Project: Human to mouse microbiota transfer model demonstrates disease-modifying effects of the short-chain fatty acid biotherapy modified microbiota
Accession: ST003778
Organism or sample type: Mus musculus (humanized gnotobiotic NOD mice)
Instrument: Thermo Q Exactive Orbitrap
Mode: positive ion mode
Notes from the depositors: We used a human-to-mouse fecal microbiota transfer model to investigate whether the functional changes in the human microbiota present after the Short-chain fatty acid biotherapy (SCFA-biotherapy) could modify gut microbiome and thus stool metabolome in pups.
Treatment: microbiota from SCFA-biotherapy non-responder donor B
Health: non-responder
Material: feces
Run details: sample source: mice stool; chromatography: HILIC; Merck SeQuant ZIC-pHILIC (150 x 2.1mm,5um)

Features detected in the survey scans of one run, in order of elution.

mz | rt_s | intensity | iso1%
336.145 | 458 | 1.6e6 | -
338.161 | 458 | 1.6e6 | -
325.177 | 458 | 1.6e6 | -
234.152 | 458 | 1.5e6 | -
374.182 | 458 | 1.4e6 | -
242.139 | 458 | 1.3e6 | -
438.177 | 458 | 1.3e6 | -
433.198 | 458 | 1.3e6 | -
332.114 | 458 | 1.2e6 | -
276.089 | 458 | 1.2e6 | -
362.144 | 458 | 1.1e6 | -
296.134 | 458 | 1.0e6 | -
258.146 | 458 | 9.9e5 | -
217.155 | 459 | 5.1e6 | -
260.129 | 459 | 5.0e6 | -
397.113 | 459 | 4.9e6 | -
310.147 | 459 | 4.9e6 | -
326.158 | 459 | 4.5e6 | -
302.209 | 459 | 4.4e6 | -
430.317 | 459 | 4.0e6 | -
326.270 | 459 | 4.0e6 | -
359.230 | 459 | 3.8e6 | 33
184.109 | 459 | 3.8e6 | -
456.333 | 459 | 3.7e6 | -
248.114 | 459 | 3.6e6 | -
417.203 | 459 | 3.6e6 | -
593.332 | 459 | 3.5e6 | -
374.246 | 459 | 3.5e6 | -
206.118 | 459 | 3.3e6 | -
402.286 | 459 | 3.3e6 | -
542.271 | 459 | 3.2e6 | 37
640.328 | 459 | 3.1e6 | -
309.144 | 459 | 3.0e6 | -
263.140 | 459 | 3.0e6 | -
318.301 | 459 | 3.0e6 | -
370.149 | 459 | 2.9e6 | -
337.176 | 459 | 2.7e6 | -
300.143 | 459 | 2.7e6 | -
362.124 | 459 | 2.7e6 | -
282.133 | 459 | 2.6e6 | -
379.151 | 459 | 2.5e6 | -
345.213 | 459 | 2.5e6 | -
460.291 | 459 | 2.5e6 | -
321.218 | 459 | 2.4e6 | -
321.144 | 459 | 2.4e6 | -
452.314 | 459 | 2.4e6 | -
254.139 | 459 | 2.3e6 | -
361.140 | 459 | 2.3e6 | -
409.165 | 459 | 2.3e6 | -
350.208 | 459 | 2.2e6 | -
428.301 | 459 | 2.2e6 | -
336.253 | 459 | 2.2e6 | -
196.134 | 459 | 2.2e6 | -
323.124 | 459 | 2.1e6 | -
414.322 | 459 | 2.1e6 | -
265.155 | 459 | 2.1e6 | -
468.187 | 459 | 2.1e6 | -
334.238 | 459 | 2.0e6 | -
313.119 | 459 | 2.0e6 | -
308.259 | 459 | 2.0e6 | -
330.155 | 459 | 2.0e6 | -
287.197 | 459 | 2.0e6 | -
301.119 | 459 | 1.9e6 | -
330.265 | 459 | 1.9e6 | -
262.108 | 459 | 1.9e6 | -
267.113 | 459 | 1.9e6 | -
432.243 | 459 | 1.8e6 | -
416.338 | 459 | 1.8e6 | -
479.213 | 459 | 1.8e6 | -
316.285 | 459 | 1.8e6 | -
366.154 | 459 | 1.7e6 | -
356.170 | 459 | 1.7e6 | -
372.166 | 459 | 1.7e6 | -
396.166 | 459 | 1.6e6 | -
218.083 | 459 | 1.6e6 | -
318.203 | 459 | 1.6e6 | -
268.130 | 459 | 1.6e6 | -
336.164 | 459 | 1.6e6 | -
350.174 | 459 | 1.6e6 | -
278.139 | 459 | 1.6e6 | -
319.166 | 459 | 1.5e6 | -
408.166 | 459 | 1.5e6 | -
379.103 | 459 | 1.5e6 | -
332.218 | 459 | 1.5e6 | -
397.234 | 459 | 1.5e6 | -
550.294 | 459 | 1.5e6 | -
328.224 | 459 | 1.4e6 | -
275.161 | 459 | 1.4e6 | -
250.144 | 459 | 1.4e6 | -
444.295 | 459 | 1.4e6 | -
290.139 | 459 | 1.4e6 | -
293.150 | 459 | 1.4e6 | -
469.212 | 459 | 1.3e6 | -
348.145 | 459 | 1.3e6 | -
318.117 | 459 | 1.3e6 | -
478.294 | 459 | 1.3e6 | -
174.113 | 459 | 1.2e6 | -
389.170 | 459 | 1.2e6 | -
431.183 | 459 | 1.2e6 | -
378.155 | 459 | 1.2e6 | -
